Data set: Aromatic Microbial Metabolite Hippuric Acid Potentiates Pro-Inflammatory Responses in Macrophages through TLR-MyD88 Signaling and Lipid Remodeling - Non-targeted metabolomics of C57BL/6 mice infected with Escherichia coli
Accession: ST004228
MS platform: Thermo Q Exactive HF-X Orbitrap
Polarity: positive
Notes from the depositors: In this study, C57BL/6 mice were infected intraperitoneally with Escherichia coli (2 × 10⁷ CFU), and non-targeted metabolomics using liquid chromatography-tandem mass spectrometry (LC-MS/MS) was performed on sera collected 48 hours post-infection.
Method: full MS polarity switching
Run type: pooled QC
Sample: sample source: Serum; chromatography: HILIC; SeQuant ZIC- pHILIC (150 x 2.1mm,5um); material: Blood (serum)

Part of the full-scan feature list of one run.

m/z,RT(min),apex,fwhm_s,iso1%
114.092,12.27,5.0e6,50,-
552.846,12.27,9.1e5,148,-
728.810,12.27,3.5e5,133,-
171.096,12.29,8.7e5,70,-
124.087,12.31,1.4e6,33,-
176.967,12.31,6.3e5,16,-
212.090,12.31,5.8e5,17,-
652.562,12.31,3.1e5,8,-
130.087,12.33,1.5e6,16,-
84.081,12.33,7.0e5,12,-
652.259,12.33,2.7e5,10,-
190.157,12.35,2.9e5,12,-
195.123,12.38,1.4e6,23,-
176.967,12.38,5.4e5,16,-
59.061,12.44,5.5e6,18,-
172.134,12.44,2.5e6,14,-
100.112,12.44,3.6e5,27,-
103.087,12.44,2.8e5,23,-
61.040,12.46,1.7e6,32,-
550.882,12.46,7.0e5,134,-
652.345,12.46,3.7e5,7,-
195.123,12.50,1.2e6,5,-
212.090,12.50,6.0e5,24,-
172.134,12.55,2.3e6,7,-
165.088,12.55,2.2e6,16,-
714.424,12.55,2.9e5,20,-
191.139,12.57,1.9e6,6,-
176.967,12.61,4.7e5,23,-
122.082,12.63,6.7e6,75,-
118.087,12.63,6.3e6,47,-
88.076,12.63,5.2e6,21,-
124.087,12.63,1.2e6,18,-
405.179,12.63,3.2e5,19,-
202.592,12.65,1.7e6,20,24
194.079,12.65,7.7e5,19,-
229.144,12.65,2.7e5,291,-
404.176,12.68,1.5e6,20,-
109.102,12.68,9.6e5,424,-
118.087,12.70,6.0e6,7,-
61.040,12.70,1.6e6,9,-
115.087,12.70,9.5e5,6,-
86.097,12.70,6.1e5,17,-
116.071,12.72,6.0e6,6,-
212.090,12.78,6.3e5,34,-
115.087,12.80,2.0e6,11,-
72.081,12.80,1.5e6,34,-
212.091,12.84,6.3e5,20,-
176.967,12.84,4.7e5,24,-
214.091,12.85,3.2e6,31,-
195.123,12.85,1.4e6,93,-
117.074,12.85,4.3e5,14,-
70.065,12.85,3.8e5,14,-
163.076,12.85,3.5e5,251,-
217.108,12.87,2.7e6,239,-
59.061,12.89,5.8e6,36,-
246.182,12.93,5.2e6,14,12
123.595,12.93,6.0e5,11,-
189.135,12.97,1.8e6,16,10
84.081,12.97,5.1e5,11,-
176.976,12.97,4.5e5,146,-
194.085,13.00,6.6e6,27,-
72.081,13.00,2.0e6,20,-
130.087,13.00,1.1e6,17,-
91.055,13.02,1.9e6,382,-
61.040,13.02,1.7e6,21,-
276.196,13.02,8.3e5,402,-
574.828,13.02,2.7e5,68,-
212.091,13.08,5.0e5,7,-
137.071,13.12,6.7e6,17,-
253.023,13.12,3.9e5,89,-
260.172,13.14,1.7e6,12,-
114.092,13.16,5.1e6,36,-
158.961,13.16,1.1e6,159,-
212.090,13.16,5.6e5,26,-
176.968,13.16,4.3e5,28,-
138.075,13.17,4.6e5,17,-
158.082,13.17,3.3e5,106,-
411.919,13.17,2.8e5,124,-
198.954,13.25,3.2e6,86,-
172.134,13.25,2.7e6,45,-
176.968,13.25,3.8e5,11,-
59.061,13.27,5.5e6,15,-
110.072,13.31,6.3e6,31,-
176.967,13.34,4.5e5,40,-
61.040,13.38,1.8e6,45,-
135.102,13.40,6.2e6,35,-
152.129,13.40,2.1e6,40,-
160.076,13.48,6.6e6,6,-
88.076,13.48,5.1e6,9,-
59.061,13.48,5.1e6,8,-
171.113,13.48,4.8e6,147,-
214.091,13.48,4.2e6,98,-
111.075,13.48,3.9e5,58,-
118.080,13.49,1.2e6,35,-
112.087,13.49,6.0e5,60,-
212.090,13.51,8.3e5,29,-
157.074,13.51,6.4e5,19,-
212.103,13.51,4.7e5,25,-
164.085,13.51,3.7e5,31,-
675.006,13.53,4.8e5,17,-
521.023,13.53,3.2e5,15,-
118.087,13.55,5.7e6,6,-
323.077,13.55,1.3e6,14,11
129.103,13.55,9.5e5,12,-
148.110,13.55,5.5e5,11,-
234.078,13.55,3.2e5,26,-
169.095,13.55,3.0e5,12,-
174.124,13.55,2.8e5,10,-
345.047,13.55,2.6e5,15,-
114.092,13.57,4.9e6,11,-
155.127,13.57,3.9e6,7,-
358.201,13.57,1.5e6,12,19
137.104,13.57,9.4e5,11,-
90.095,13.57,7.6e5,10,-
95.061,13.57,5.3e5,101,-
499.042,13.59,1.9e6,17,9
239.107,13.59,5.0e5,20,-
345.059,13.59,4.7e5,15,-
212.090,13.61,7.1e5,37,-
147.117,13.61,6.4e5,8,-
212.102,13.65,8.4e5,69,-
156.081,13.65,4.2e5,24,-
388.191,13.66,2.7e5,15,-
59.061,13.70,5.4e6,20,-
122.082,13.76,6.7e6,17,-
118.087,13.76,6.0e6,16,6
217.108,13.78,2.4e6,128,-
114.092,13.82,4.9e6,19,-
152.129,13.82,2.3e6,21,-
176.967,13.82,4.1e5,23,-
198.954,13.83,3.2e6,15,-
135.102,13.85,6.6e6,26,-
83.061,13.85,8.3e5,100,-
118.087,13.89,6.3e6,5,-
178.106,13.89,9.6e5,34,-
173.137,13.89,2.9e5,300,-
175.114,13.91,7.8e5,12,-
202.181,13.91,5.3e5,422,-
749.996,13.91,3.5e5,10,-
165.088,13.93,3.3e6,17,-
59.061,13.97,5.8e6,15,-
198.954,13.98,3.0e6,9,-
175.115,13.98,1.5e6,9,-
175.127,13.98,5.4e5,15,-
175.100,13.98,3.9e5,9,-
175.137,13.98,3.6e5,17,-
175.106,13.98,2.9e5,15,-
105.034,13.98,2.7e5,271,-
118.087,14.00,6.4e6,17,-
114.092,14.00,4.7e6,8,-
116.071,14.00,2.1e6,16,6
386.207,14.00,1.5e6,12,-
176.117,14.02,3.0e6,15,6
152.129,14.02,2.4e6,24,-
158.093,14.02,1.5e6,15,9
130.098,14.04,1.7e6,15,-
184.124,14.04,1.1e6,14,-
184.131,14.04,3.1e5,14,-
171.113,14.08,3.8e6,9,-
195.123,14.10,1.1e6,9,-
114.092,14.15,4.7e6,94,-
189.135,14.17,6.7e5,15,-
194.085,14.19,6.8e6,18,-
176.968,14.19,4.0e5,14,-
172.134,14.21,2.5e6,36,-
176.967,14.27,3.9e5,21,-
59.061,14.29,6.1e6,5,-
118.087,14.29,5.9e6,6,-
152.129,14.31,2.3e6,6,-
728.809,14.31,2.7e5,103,-
194.085,14.34,6.0e6,5,-
118.087,14.36,5.7e6,5,-
152.129,14.38,2.5e6,12,-
59.061,14.49,6.7e6,19,-
61.040,14.55,1.7e6,19,-
176.967,14.55,3.8e5,26,-
353.939,14.65,3.9e5,95,-
194.085,14.70,6.9e6,20,-
118.087,14.70,6.2e6,24,-
172.134,14.70,2.5e6,16,-
149.024,14.72,6.4e6,24,-
59.061,14.72,6.2e6,14,-
88.076,14.72,5.5e6,61,-
253.965,14.76,2.7e5,124,-
190.108,14.78,1.5e6,68,-
212.090,14.78,6.4e5,57,-
212.099,14.80,1.4e6,5,-
212.103,14.80,5.0e5,14,-
550.870,14.82,6.4e5,122,-
411.919,14.91,3.0e5,118,-
176.967,14.93,4.2e5,32,-
156.077,14.97,5.4e6,20,-
172.134,14.97,2.4e6,18,-
149.024,14.99,6.2e6,27,-
394.892,14.99,6.1e5,122,-
254.949,14.99,4.6e5,125,-
214.928,14.99,2.8e5,131,-
61.040,15.00,1.9e6,24,-
704.865,15.04,4.9e5,122,-
194.085,15.06,6.9e6,12,-
